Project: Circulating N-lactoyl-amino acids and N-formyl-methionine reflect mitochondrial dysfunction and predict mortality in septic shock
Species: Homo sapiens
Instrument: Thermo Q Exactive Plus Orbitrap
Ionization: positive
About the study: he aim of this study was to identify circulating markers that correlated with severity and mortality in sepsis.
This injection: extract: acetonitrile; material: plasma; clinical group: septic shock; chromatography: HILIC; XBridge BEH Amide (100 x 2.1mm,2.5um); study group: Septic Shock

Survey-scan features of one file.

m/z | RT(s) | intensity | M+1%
484.244 | 230 | 5.7e5 | 29
146.118 | 230 | 4.9e5 | -
299.139 | 230 | 4.5e5 | 22
100.112 | 230 | 2.9e5 | -
664.333 | 230 | 2.7e5 | 43
246.043 | 230 | 2.0e5 | -
335.123 | 230 | 2.0e5 | -
274.118 | 230 | 1.9e5 | -
264.054 | 230 | 1.8e5 | -
201.033 | 230 | 1.6e5 | -
100.022 | 230 | 1.3e5 | -
673.307 | 230 | 1.2e5 | 42
401.210 | 230 | 1.0e5 | -
189.069 | 230 | 1.0e5 | -
542.297 | 230 | 9.7e4 | -
229.118 | 230 | 9.4e4 | -
477.259 | 230 | 9.2e4 | -
277.208 | 230 | 8.5e4 | -
308.017 | 230 | 7.1e4 | -
269.138 | 231 | 1.3e6 | 13
122.081 | 231 | 1.1e6 | 5
302.196 | 231 | 7.6e5 | 15
346.063 | 231 | 7.6e5 | 11
167.045 | 231 | 7.1e5 | -
80.948 | 231 | 5.0e5 | -
360.069 | 231 | 4.4e5 | -
300.057 | 231 | 3.6e5 | -
143.107 | 231 | 3.5e5 | -
118.065 | 231 | 3.4e5 | -
570.320 | 231 | 3.3e5 | 31
309.133 | 231 | 3.1e5 | -
269.088 | 231 | 3.0e5 | -
337.142 | 231 | 2.5e5 | -
82.945 | 231 | 2.1e5 | -
344.025 | 231 | 2.0e5 | -
528.316 | 231 | 1.9e5 | -
413.069 | 231 | 1.8e5 | -
144.044 | 231 | 1.8e5 | -
671.291 | 231 | 1.7e5 | 41
594.363 | 231 | 1.6e5 | -
251.128 | 231 | 1.4e5 | -
244.065 | 231 | 1.4e5 | -
270.134 | 231 | 1.3e5 | -
338.087 | 231 | 1.3e5 | -
249.021 | 231 | 1.3e5 | -
209.117 | 231 | 1.2e5 | -
125.096 | 231 | 1.1e5 | -
178.053 | 231 | 1.1e5 | -
408.179 | 231 | 1.1e5 | -
251.075 | 231 | 1.0e5 | -
253.109 | 231 | 9.3e4 | -
142.097 | 231 | 9.1e4 | -
188.092 | 231 | 7.6e4 | -
458.147 | 231 | 7.1e4 | -
343.005 | 231 | 7.0e4 | -
89.035 | 231 | 6.9e4 | -
327.131 | 231 | 6.5e4 | -
317.056 | 231 | 6.5e4 | -
206.117 | 233 | 1.2e6 | 13
263.139 | 233 | 6.0e5 | 13
298.114 | 233 | 3.5e5 | -
144.066 | 233 | 3.5e5 | -
328.211 | 233 | 3.1e5 | 24
225.061 | 233 | 3.0e5 | -
331.115 | 233 | 1.9e5 | -
553.294 | 233 | 1.9e5 | -
291.120 | 233 | 1.8e5 | -
215.114 | 233 | 1.7e5 | -
257.226 | 233 | 1.4e5 | -
96.922 | 233 | 1.4e5 | -
533.272 | 233 | 1.1e5 | -
334.168 | 233 | 1.1e5 | -
217.118 | 233 | 1.0e5 | -
142.061 | 233 | 8.5e4 | -
173.103 | 233 | 7.9e4 | -
288.119 | 233 | 7.6e4 | -
834.319 | 233 | 7.5e4 | -
222.076 | 233 | 6.9e4 | -
322.039 | 233 | 6.6e4 | -
134.060 | 234 | 5.1e5 | 9
287.100 | 234 | 2.5e5 | -
173.128 | 234 | 1.4e5 | -
291.069 | 234 | 1.2e5 | -
808.903 | 234 | 1.0e5 | -
170.081 | 234 | 8.3e4 | -
540.281 | 235 | 5.6e5 | 32
186.112 | 235 | 3.5e5 | -
504.210 | 235 | 3.3e5 | 27
274.165 | 235 | 2.6e5 | -
106.065 | 235 | 2.5e5 | -
189.087 | 235 | 2.0e5 | -
529.294 | 235 | 1.8e5 | -
132.044 | 235 | 1.7e5 | -
75.055 | 235 | 1.6e5 | -
154.123 | 235 | 1.3e5 | -
128.933 | 235 | 1.2e5 | -
431.221 | 235 | 1.2e5 | -
134.027 | 235 | 1.1e5 | -
156.113 | 235 | 9.9e4 | -
155.045 | 235 | 9.3e4 | -
